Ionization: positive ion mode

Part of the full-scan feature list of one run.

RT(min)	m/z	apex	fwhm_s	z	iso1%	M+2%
17.79	144.982	2.3e2	15	-	-	-
17.79	146.981	1.2e2	16	-	-	-
17.79	576.547	8.8e1	11	1	54	-
17.81	146.978	2.7e2	4	-	-	-
17.81	103.956	1.8e2	4	-	-	-
17.81	105.957	1.3e2	4	-	-	-
17.81	487.826	8.7e1	2	-	-	-
17.82	149.952	4.4e2	2	-	-	-
17.83	299.886	2.9e2	2	-	-	-
17.83	115.965	1.2e2	3	-	-	-
17.83	102.508	9.8e1	2	-	-	-
17.83	182.968	3.8e2	2	-	-	-
17.83	223.987	1.9e2	4	1	23	-
17.83	270.890	1.3e2	3	-	-	-
17.83	300.895	1.2e2	5	-	-	-
17.83	408.789	8.2e1	4	-	-	-
17.84	128.952	2.5e2	10	-	-	-
17.84	303.885	2.2e2	4	-	-	-
17.84	270.886	1.4e2	4	-	-	-
17.85	169.978	7.3e1	13	-	-	-
17.86	110.017	2.9e2	16	-	-	-
17.86	299.894	1.2e2	2	-	-	-
17.86	287.883	9.9e1	4	-	-	-
17.88	158.958	4.6e2	4	-	-	-
17.88	241.884	2.8e2	7	-	-	-
17.89	131.930	2.2e2	3	-	-	-
17.89	174.956	9.8e1	3	-	-	-
17.89	294.863	9.0e1	3	-	-	-
17.89	133.929	8.7e1	3	-	-	-
17.90	199.978	1.5e2	4	-	-	-
17.91	275.887	1.4e2	4	-	-	-
17.93	287.888	1.3e2	5	-	-	-
17.93	159.967	8.9e1	7	-	-	-
17.94	141.955	6.8e2	37	-	-	-
17.94	182.981	2.8e2	3	-	-	-
17.94	111.977	1.3e2	7	-	-	-
17.94	171.993	7.3e1	13	-	-	-
17.95	130.966	2.9e2	20	-	-	-
17.95	147.968	9.0e1	15	-	-	-
17.97	154.989	2.3e2	15	-	-	-
17.98	334.868	9.8e1	7	-	-	-
17.99	234.946	1.7e2	12	-	-	-
17.99	193.920	1.4e2	7	-	-	-
17.99	113.960	6.6e2	27	-	-	-
17.99	385.829	7.3e1	9	-	-	-
18.00	111.974	1.2e2	11	-	-	-
18.05	114.967	7.8e1	26	-	-	-
18.09	193.918	1.1e2	3	-	-	-
18.10	246.863	1.3e2	21	-	-	-
18.11	142.964	7.6e1	15	-	-	-
18.12	159.968	8.5e1	10	-	-	-
18.13	193.922	1.0e2	3	-	-	-
18.21	193.920	9.0e1	16	-	-	-
18.21	159.967	7.3e1	16	-	-	-
18.27	258.884	7.2e1	6	-	-	-
18.37	258.886	7.2e1	14	-	-	-
18.93	158.961	8.9e1	19	-	-	-
19.28	158.962	7.4e1	12	-	-	-
19.39	158.960	7.6e1	3	-	-	-
19.45	158.962	7.4e1	4	-	-	-
